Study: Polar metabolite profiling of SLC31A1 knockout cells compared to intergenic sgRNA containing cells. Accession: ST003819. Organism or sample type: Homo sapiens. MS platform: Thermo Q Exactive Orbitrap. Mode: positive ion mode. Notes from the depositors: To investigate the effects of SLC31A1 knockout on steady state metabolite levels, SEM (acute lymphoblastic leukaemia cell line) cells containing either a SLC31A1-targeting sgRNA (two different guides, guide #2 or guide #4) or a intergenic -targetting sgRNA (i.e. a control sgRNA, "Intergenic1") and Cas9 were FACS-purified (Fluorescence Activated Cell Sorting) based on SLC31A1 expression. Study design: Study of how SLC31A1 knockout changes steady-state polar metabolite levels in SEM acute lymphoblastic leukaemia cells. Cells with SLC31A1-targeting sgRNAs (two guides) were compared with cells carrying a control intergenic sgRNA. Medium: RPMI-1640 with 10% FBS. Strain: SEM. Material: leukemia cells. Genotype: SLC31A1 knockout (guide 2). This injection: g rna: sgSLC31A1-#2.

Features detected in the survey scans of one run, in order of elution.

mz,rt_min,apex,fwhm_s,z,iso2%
255.043,4.49,3.0e5,8,-,-
151.098,4.49,2.5e5,7,-,-
170.092,4.49,2.1e5,8,-,-
148.087,4.49,1.4e5,9,-,-
193.108,4.49,1.3e5,5,-,-
149.082,4.49,1.1e5,7,-,-
457.200,4.51,4.5e5,18,-,-
225.039,4.51,3.7e5,29,-,-
126.066,4.51,2.0e5,14,-,-
481.048,4.52,5.7e5,5,1,-
413.788,4.52,2.4e5,21,-,-
218.139,4.52,2.0e5,17,-,-
413.943,4.52,1.5e5,35,-,-
173.092,4.56,7.3e5,15,1,8
89.995,4.56,3.8e5,25,-,-
137.023,4.56,1.4e5,24,-,-
197.044,4.56,1.4e5,30,-,-
869.942,4.60,2.3e5,66,-,-
200.055,4.60,1.8e5,32,-,-
118.082,4.62,1.5e5,13,-,-
414.225,4.64,3.8e5,14,-,-
90.108,4.64,3.7e5,21,-,-
128.034,4.64,2.2e5,15,-,-
178.050,4.64,1.9e5,29,-,-
260.076,4.64,1.5e5,28,-,-
205.064,4.66,1.9e5,9,-,-
98.071,4.70,4.3e5,7,-,-
129.104,4.70,2.2e5,8,-,-
180.065,4.72,6.7e5,15,1,-
193.083,4.72,1.5e5,13,-,-
414.058,4.72,1.4e5,12,-,-
413.919,4.72,1.2e5,7,-,-
162.055,4.74,9.3e5,14,1,-
481.048,4.75,4.0e5,8,-,-
413.781,4.75,3.8e5,29,1,-
414.985,4.75,1.4e5,8,-,-
103.500,4.77,2.7e5,38,-,-
241.154,4.79,4.0e5,21,1,-
101.071,4.81,1.1e6,5,-,-
112.087,4.81,9.7e5,6,-,-
97.076,4.81,8.9e5,6,-,-
124.087,4.81,8.8e5,5,-,-
137.082,4.81,7.0e5,8,-,-
154.097,4.81,4.9e5,16,-,-
136.087,4.81,4.5e5,6,-,-
110.071,4.81,3.7e5,7,-,-
126.066,4.81,3.2e5,5,-,-
125.082,4.81,3.1e5,6,-,-
179.093,4.81,3.0e5,5,-,-
163.098,4.81,2.9e5,6,-,-
193.108,4.81,2.9e5,8,-,-
156.077,4.81,2.7e5,6,-,-
168.011,4.81,2.7e5,31,-,-
152.082,4.81,2.5e5,6,-,-
122.071,4.81,2.4e5,5,-,-
166.097,4.81,2.4e5,5,-,-
167.093,4.81,2.4e5,12,-,-
117.066,4.81,2.3e5,10,-,-
138.103,4.81,2.2e5,10,-,-
241.027,4.81,2.0e5,5,-,-
127.087,4.81,2.0e5,7,-,-
175.098,4.81,1.7e5,7,-,-
164.082,4.81,1.7e5,14,-,-
138.066,4.81,1.6e5,7,-,-
221.121,4.83,7.0e5,41,-,-
396.979,4.83,4.5e5,59,-,-
192.086,4.87,7.7e5,32,1,-
184.097,4.87,1.7e5,36,-,-
201.087,4.89,8.9e5,43,1,-
148.060,4.93,7.7e5,25,-,-
129.099,4.95,1.8e5,8,-,-
111.081,4.97,9.4e5,7,-,-
103.500,4.97,3.2e5,25,-,-
120.083,4.97,1.1e5,14,-,-
126.055,4.98,1.9e5,16,-,-
414.092,4.98,1.6e5,32,-,-
207.113,4.98,1.5e5,15,-,-
176.107,5.00,2.5e5,14,-,-
103.054,5.00,2.1e5,17,-,-
202.107,5.02,4.1e5,41,-,-
184.006,5.02,3.7e5,28,-,-
118.065,5.02,3.6e5,23,-,-
152.107,5.02,3.5e5,18,-,-
112.087,5.02,2.0e5,10,-,-
136.087,5.02,1.8e5,8,-,-
169.084,5.02,1.6e5,16,-,-
414.066,5.02,1.3e5,6,-,-
130.159,5.04,1.1e6,17,1,-
810.007,5.04,4.0e5,45,-,-
199.116,5.04,3.1e5,16,-,-
125.098,5.04,1.7e5,15,-,-
171.103,5.04,1.5e5,17,-,-
572.084,5.04,1.5e5,14,-,-
217.140,5.06,5.2e5,17,-,-
158.090,5.06,4.2e5,16,-,-
140.079,5.06,3.3e5,18,-,-
131.049,5.06,1.6e5,15,-,-
144.081,5.06,1.3e5,20,-,-
114.073,5.06,1.3e5,18,-,-
124.085,5.08,5.6e5,16,-,-
129.108,5.10,4.2e5,11,-,-
413.776,5.10,3.8e5,21,-,-
129.110,5.10,1.8e5,6,-,-
128.107,5.10,1.7e5,15,-,-
228.243,5.10,1.3e5,31,-,-
231.097,5.12,4.0e5,18,-,-
414.227,5.14,4.7e5,21,-,-
413.911,5.14,1.3e5,22,-,-
202.017,5.16,1.6e5,29,-,-
158.110,5.16,1.2e5,9,-,-
413.968,5.18,6.7e5,59,-,-
90.218,5.18,1.8e5,60,-,-
415.979,5.18,1.5e5,14,-,-
350.986,5.18,1.5e5,54,-,-
395.994,5.18,1.3e5,21,-,-
98.096,5.20,1.2e5,15,-,-
123.080,5.21,5.6e5,33,-,-
413.943,5.21,1.6e5,17,-,-
414.221,5.23,2.9e5,12,-,-
158.110,5.23,1.4e5,25,-,-
414.042,5.25,5.4e5,60,-,-
90.108,5.25,5.0e5,28,-,-
413.952,5.25,2.5e5,37,-,-
413.782,5.27,4.8e5,12,1,-
417.996,5.27,3.8e5,41,-,-
140.082,5.27,3.3e5,7,-,-
90.106,5.27,1.5e5,33,-,-
138.066,5.27,1.5e5,7,-,-
414.235,5.29,3.7e5,18,-,-
245.095,5.33,1.4e5,34,-,-
142.050,5.35,1.1e6,7,-,-
141.066,5.35,6.2e5,3,-,-
198.087,5.37,5.1e5,9,-,-
309.126,5.37,4.7e5,8,1,-
183.076,5.37,3.1e5,9,-,-
86.060,5.39,8.5e5,5,-,-
491.983,5.39,7.5e5,48,1,-
403.005,5.39,6.8e5,8,1,11
398.976,5.39,4.0e5,7,-,-
243.061,5.39,3.9e5,7,-,-
231.061,5.39,2.9e5,6,-,-
335.006,5.39,2.4e5,8,-,-
160.043,5.39,1.8e5,7,-,-
153.066,5.39,1.5e5,8,-,-
197.092,5.39,1.2e5,13,-,-
337.003,5.39,1.1e5,7,-,-
127.050,5.41,4.7e5,7,-,-
199.071,5.41,4.5e5,9,-,-
142.063,5.41,3.1e5,10,-,-
257.077,5.41,2.3e5,13,-,-
146.081,5.41,2.0e5,7,-,-
180.065,5.41,1.9e5,7,-,-
238.034,5.41,1.7e5,3,-,-
454.054,5.41,1.5e5,6,-,-
197.056,5.41,1.4e5,10,-,-
287.087,5.41,1.3e5,7,-,-
277.065,5.41,1.2e5,6,-,-
294.154,5.43,1.1e6,12,1,-
345.086,5.43,9.4e5,10,1,-
276.144,5.43,6.6e5,13,1,-
124.039,5.43,6.2e5,13,-,-
123.055,5.43,5.3e5,8,-,-
217.082,5.43,3.4e5,8,-,-
184.060,5.43,2.3e5,16,-,-
226.132,5.43,2.2e5,8,-,-
168.065,5.43,1.8e5,17,-,-
103.039,5.43,1.7e5,10,-,-
89.071,5.43,1.3e5,17,-,-
188.049,5.43,1.3e5,9,-,-
149.064,5.43,1.3e5,39,-,-
196.060,5.43,1.2e5,38,-,-
255.097,5.43,1.2e5,15,-,-
137.071,5.44,1.2e6,7,1,-
214.071,5.44,5.2e5,16,1,-
247.092,5.44,3.7e5,10,-,-
191.048,5.44,2.4e5,13,-,-
251.069,5.44,2.1e5,7,-,-
217.070,5.44,2.1e5,13,-,-
252.086,5.44,1.7e5,9,-,-
245.113,5.44,1.4e5,32,-,-
248.076,5.44,1.3e5,15,-,-
174.089,5.46,3.9e5,12,-,-
134.081,5.46,2.9e5,10,-,-
154.097,5.46,1.9e5,18,-,-
199.108,5.46,1.5e5,13,-,-
249.087,5.48,1.1e6,12,1,-
173.038,5.48,4.2e5,13,-,-
274.092,5.48,3.1e5,14,-,-
213.087,5.48,2.5e5,10,-,-
144.102,5.48,1.7e5,15,-,-
173.152,5.48,1.6e5,10,-,-
242.066,5.48,1.6e5,12,-,-
124.087,5.50,1.1e6,9,-,-
158.111,5.50,2.4e5,20,-,-
82.052,5.52,1.4e5,18,-,-
98.071,5.54,6.0e5,5,-,-
85.076,5.54,5.8e5,5,-,-
103.087,5.54,3.9e5,7,-,-
125.090,5.54,3.4e5,6,-,-
169.061,5.54,3.3e5,23,-,-
